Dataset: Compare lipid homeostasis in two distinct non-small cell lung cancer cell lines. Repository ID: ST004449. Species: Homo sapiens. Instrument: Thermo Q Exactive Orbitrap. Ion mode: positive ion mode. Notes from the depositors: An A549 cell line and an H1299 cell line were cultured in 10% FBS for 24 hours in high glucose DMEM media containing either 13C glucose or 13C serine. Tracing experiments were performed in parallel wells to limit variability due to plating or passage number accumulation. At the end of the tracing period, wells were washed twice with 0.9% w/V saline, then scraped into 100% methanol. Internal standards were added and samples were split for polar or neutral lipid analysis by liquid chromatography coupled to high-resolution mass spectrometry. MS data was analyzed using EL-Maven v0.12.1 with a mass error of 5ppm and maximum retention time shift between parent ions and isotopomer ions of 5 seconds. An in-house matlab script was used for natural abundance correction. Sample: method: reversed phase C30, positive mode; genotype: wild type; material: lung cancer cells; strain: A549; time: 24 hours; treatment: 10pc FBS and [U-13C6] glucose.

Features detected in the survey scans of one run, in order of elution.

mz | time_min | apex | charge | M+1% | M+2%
987.915 | 26.16 | 3.2e5 | - | - | -
616.463 | 26.16 | 2.6e5 | - | - | -
791.735 | 26.16 | 2.3e5 | - | - | -
283.282 | 26.16 | 2.1e5 | - | - | -
695.694 | 26.16 | 2.0e5 | - | - | -
989.922 | 26.17 | 8.7e5 | 1 | 75 | -
1000.961 | 26.17 | 3.0e5 | - | - | -
297.242 | 26.17 | 2.5e5 | - | - | -
851.620 | 26.17 | 2.3e5 | - | - | -
1022.966 | 26.17 | 2.1e5 | - | - | -
457.241 | 26.17 | 2.1e5 | - | - | -
991.929 | 26.18 | 1.0e6 | - | - | -
995.948 | 26.18 | 4.9e5 | 1 | 91 | 90
988.920 | 26.18 | 3.9e5 | - | - | -
1020.957 | 26.20 | 3.4e5 | - | - | -
1015.934 | 26.20 | 2.9e5 | 1 | 84 | 102
551.241 | 26.20 | 2.3e5 | - | - | -
673.589 | 26.21 | 6.1e5 | 1 | 61 | -
1001.965 | 26.21 | 4.4e5 | 1 | 65 | 74
978.957 | 26.21 | 4.2e5 | - | - | -
941.856 | 26.21 | 2.9e5 | - | - | -
327.078 | 26.21 | 2.5e5 | - | - | -
716.637 | 26.21 | 2.0e5 | - | - | -
407.283 | 26.23 | 1.4e6 | - | - | -
282.279 | 26.23 | 8.1e5 | - | - | -
449.294 | 26.23 | 8.0e5 | - | - | -
979.962 | 26.23 | 5.9e5 | 1 | 40 | -
960.896 | 26.23 | 5.8e5 | 1 | 73 | 70
696.668 | 26.23 | 5.5e5 | - | - | -
969.929 | 26.23 | 4.8e5 | - | - | -
970.932 | 26.23 | 4.7e5 | - | - | -
568.566 | 26.23 | 2.7e5 | - | - | -
919.880 | 26.23 | 2.2e5 | - | - | -
427.209 | 26.23 | 2.1e5 | - | - | -
790.557 | 26.23 | 2.0e5 | - | - | -
239.149 | 26.23 | 2.0e5 | - | - | -
973.939 | 26.24 | 8.0e5 | 1 | 66 | 91
971.934 | 26.24 | 6.7e5 | 1 | 79 | -
1018.949 | 26.24 | 2.6e5 | - | - | -
615.487 | 26.24 | 2.2e5 | - | - | -
977.954 | 26.26 | 6.7e5 | - | - | -
1005.980 | 26.27 | 3.2e5 | - | - | -
690.641 | 26.27 | 2.5e5 | - | - | -
679.670 | 26.28 | 3.1e5 | 1 | 68 | -
635.489 | 26.28 | 2.2e5 | - | - | -
1252.143 | 26.28 | 2.0e5 | - | - | -
981.968 | 26.30 | 4.1e5 | 1 | 66 | -
955.951 | 26.30 | 3.8e5 | 1 | 49 | 71
433.330 | 26.30 | 2.1e5 | - | - | -
817.723 | 26.30 | 2.1e5 | - | - | -
408.311 | 26.30 | 2.0e5 | - | - | -
937.892 | 26.31 | 5.3e5 | - | - | -
951.937 | 26.31 | 5.2e5 | 1 | 77 | 71
1014.943 | 26.31 | 4.9e5 | - | - | -
950.933 | 26.31 | 4.3e5 | - | - | -
944.914 | 26.31 | 4.0e5 | - | - | -
812.707 | 26.31 | 2.5e5 | - | - | -
777.719 | 26.31 | 2.4e5 | - | - | -
921.700 | 26.31 | 2.2e5 | - | - | -
1021.833 | 26.31 | 2.1e5 | - | - | -
946.920 | 26.33 | 3.7e5 | - | - | -
1026.954 | 26.33 | 2.3e5 | 1 | 76 | -
776.684 | 26.33 | 2.1e5 | - | - | -
959.963 | 26.34 | 2.5e5 | - | - | -
402.357 | 26.34 | 2.1e5 | - | - | -
781.692 | 26.35 | 2.6e5 | - | - | -
441.298 | 26.35 | 2.2e5 | - | - | -
722.527 | 26.35 | 2.1e5 | - | - | -
949.927 | 26.37 | 6.1e5 | - | - | -
945.917 | 26.37 | 4.3e5 | - | - | -
934.880 | 26.38 | 3.5e5 | 1 | 87 | -
715.634 | 26.38 | 2.2e5 | - | - | -
443.183 | 26.38 | 2.1e5 | - | - | -
939.897 | 26.40 | 5.9e5 | 1 | 54 | -
936.894 | 26.44 | 6.4e5 | - | - | -
941.902 | 26.44 | 5.7e5 | 1 | 64 | 60
674.505 | 26.44 | 3.3e5 | - | - | -
799.739 | 26.44 | 2.7e5 | - | - | -
773.693 | 26.44 | 2.4e5 | - | - | -
938.895 | 26.46 | 3.4e5 | - | - | -
635.488 | 26.48 | 2.4e5 | - | - | -
925.921 | 26.48 | 2.3e5 | - | - | -
921.907 | 26.50 | 2.9e5 | - | - | -
1045.963 | 26.50 | 2.7e5 | - | - | -
913.881 | 26.50 | 2.5e5 | - | - | -
915.889 | 26.50 | 2.2e5 | - | - | -
665.461 | 26.51 | 4.9e5 | - | - | -
927.928 | 26.51 | 3.0e5 | 1 | 71 | 106
755.742 | 26.51 | 2.7e5 | - | - | -
722.526 | 26.51 | 2.1e5 | - | - | -
773.731 | 26.51 | 2.1e5 | - | - | -
904.694 | 26.53 | 4.2e5 | - | - | -
923.915 | 26.53 | 3.1e5 | - | - | -
921.700 | 26.53 | 2.9e5 | - | - | -
931.940 | 26.53 | 2.3e5 | - | - | -
673.529 | 26.53 | 2.1e5 | - | - | -
651.640 | 26.53 | 2.0e5 | - | - | -
437.345 | 26.54 | 2.9e5 | - | - | -
962.735 | 26.55 | 2.6e5 | - | - | -
519.405 | 26.55 | 2.5e5 | - | - | -
